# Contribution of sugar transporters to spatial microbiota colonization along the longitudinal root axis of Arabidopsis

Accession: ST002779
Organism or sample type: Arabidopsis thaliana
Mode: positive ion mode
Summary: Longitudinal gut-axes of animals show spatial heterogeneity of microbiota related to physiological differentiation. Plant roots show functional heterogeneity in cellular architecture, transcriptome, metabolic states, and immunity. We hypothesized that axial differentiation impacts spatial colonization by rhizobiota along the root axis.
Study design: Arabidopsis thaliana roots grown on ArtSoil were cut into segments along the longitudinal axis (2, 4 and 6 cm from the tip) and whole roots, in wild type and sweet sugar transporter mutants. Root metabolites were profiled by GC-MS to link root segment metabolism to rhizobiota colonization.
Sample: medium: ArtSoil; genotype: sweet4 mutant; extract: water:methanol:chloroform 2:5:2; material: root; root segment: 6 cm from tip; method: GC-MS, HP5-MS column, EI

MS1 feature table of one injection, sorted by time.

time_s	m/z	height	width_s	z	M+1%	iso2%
1399	457.4	1.7e3	2	-	-	-
1399	108.0	1.6e3	3	-	-	-
1399	256.0	1.5e3	3	-	-	-
1399	229.1	1.4e3	3	-	-	-
1399	255.1	4.6e3	4	-	-	-
1399	342.2	4.1e3	3	-	-	-
1399	159.1	3.9e3	3	-	-	-
1399	109.1	3.9e3	3	-	-	-
1399	161.1	3.4e3	3	-	-	-
1399	160.1	2.9e3	2	-	-	-
1399	123.0	2.6e3	3	-	-	-
1399	203.1	2.4e3	3	-	-	-
1399	368.2	2.3e3	2	1	34	-
1399	157.0	2.0e3	3	-	-	-
1399	181.0	1.7e3	2	-	-	-
1399	139.1	1.5e3	3	-	-	-
1400	382.4	1.2e4	2	1	34	9
1400	121.1	5.9e3	2	-	-	-
1400	472.4	5.6e3	2	1	38	16
1400	145.1	5.5e3	2	-	-	-
1400	95.1	5.5e3	3	-	-	-
1400	367.3	5.3e3	2	-	-	-
1400	119.0	5.2e3	3	-	-	-
1400	105.0	4.3e3	3	-	-	-
1400	130.0	3.6e3	3	-	-	-
1400	143.0	3.3e3	3	-	-	-
1400	261.2	3.3e3	2	1	27	-
1400	173.1	2.7e3	2	-	-	-
1400	213.1	2.5e3	2	-	-	-
1400	120.0	2.3e3	3	-	-	-
1400	233.1	2.2e3	3	-	-	-
1400	215.1	2.2e3	2	-	-	-
1400	125.0	1.9e3	7	-	-	-
1400	201.0	1.5e3	2	-	-	-
1400	259.1	1.8e3	3	-	-	-
1400	122.0	1.6e3	3	-	-	-
1400	158.0	1.6e3	5	-	-	-
1400	245.1	1.5e3	3	-	-	-
1400	257.0	2.6e3	3	-	-	-
1400	94.0	1.4e3	3	-	-	-
1401	258.0	1.5e3	3	-	-	-
1404	361.1	1.9e3	7	-	-	-
1408	87.0	1.5e3	21	-	-	-
1410	165.0	2.2e3	26	-	-	-
1411	116.0	2.0e3	6	-	-	-
1411	181.0	1.8e3	3	-	-	-
1411	91.1	8.6e3	2	-	-	-
1411	109.1	7.6e3	2	-	-	-
1411	123.1	4.5e3	2	-	-	-
1411	158.0	3.5e3	2	-	-	-
1411	197.0	3.0e3	4	-	-	-
1411	106.0	2.4e3	3	-	-	-
1411	240.1	2.0e3	2	-	-	-
1411	273.2	1.9e3	3	1	25	-
1411	151.0	1.8e3	3	-	-	-
1411	216.1	1.8e3	2	-	-	-
1411	330.1	1.7e3	3	-	-	-
1411	174.0	1.6e3	2	-	-	-
1411	118.0	1.6e3	3	-	-	-
1411	296.2	1.5e3	2	-	-	-
1411	124.0	1.5e3	2	-	-	-
1411	97.1	9.0e3	3	-	-	-
1411	213.1	8.4e3	2	1	25	-
1411	139.1	7.7e3	2	1	13	23
1411	351.3	7.5e3	2	-	-	-
1411	121.1	6.7e3	2	-	-	-
1411	143.0	6.1e3	2	-	-	-
1411	71.1	5.7e3	3	-	-	-
1411	157.0	5.2e3	3	-	-	-
1411	173.1	5.0e3	2	-	-	-
1411	120.0	4.3e3	2	-	-	-
1411	199.1	4.0e3	2	-	-	-
1411	155.0	3.5e3	2	-	-	-
1411	137.1	3.4e3	3	-	-	-
1411	132.0	2.9e3	3	-	-	-
1411	183.0	1.9e3	3	-	-	-
1411	231.1	1.7e3	3	-	-	-
1411	196.0	1.7e3	2	-	-	-
1411	272.1	1.6e3	2	-	-	-
1411	164.1	1.5e3	2	-	-	-
1411	309.2	1.5e3	2	-	-	-
1411	200.0	1.5e3	2	-	-	-
1411	470.3	1.5e3	2	1	26	-
1411	172.0	1.4e3	2	-	-	-
1411	373.2	1.4e3	2	-	-	-
1411	119.0	1.2e4	2	-	-	-
1411	159.1	1.2e4	2	-	-	-
1411	145.1	1.0e4	2	-	-	-
1411	105.0	9.3e3	2	-	-	-
1411	95.1	8.7e3	2	-	-	-
1411	107.1	8.7e3	2	-	-	-
1411	379.3	7.0e3	2	1	30	10
1411	215.1	6.3e3	2	-	-	-
1411	67.0	5.5e3	3	-	-	-
1411	354.3	5.1e3	2	-	-	-
1411	130.1	5.0e3	3	-	-	-
1411	146.1	3.6e3	2	-	-	-
1411	160.1	3.6e3	2	-	-	-
1411	211.1	3.6e3	2	-	-	-
1411	134.0	3.5e3	2	-	-	-
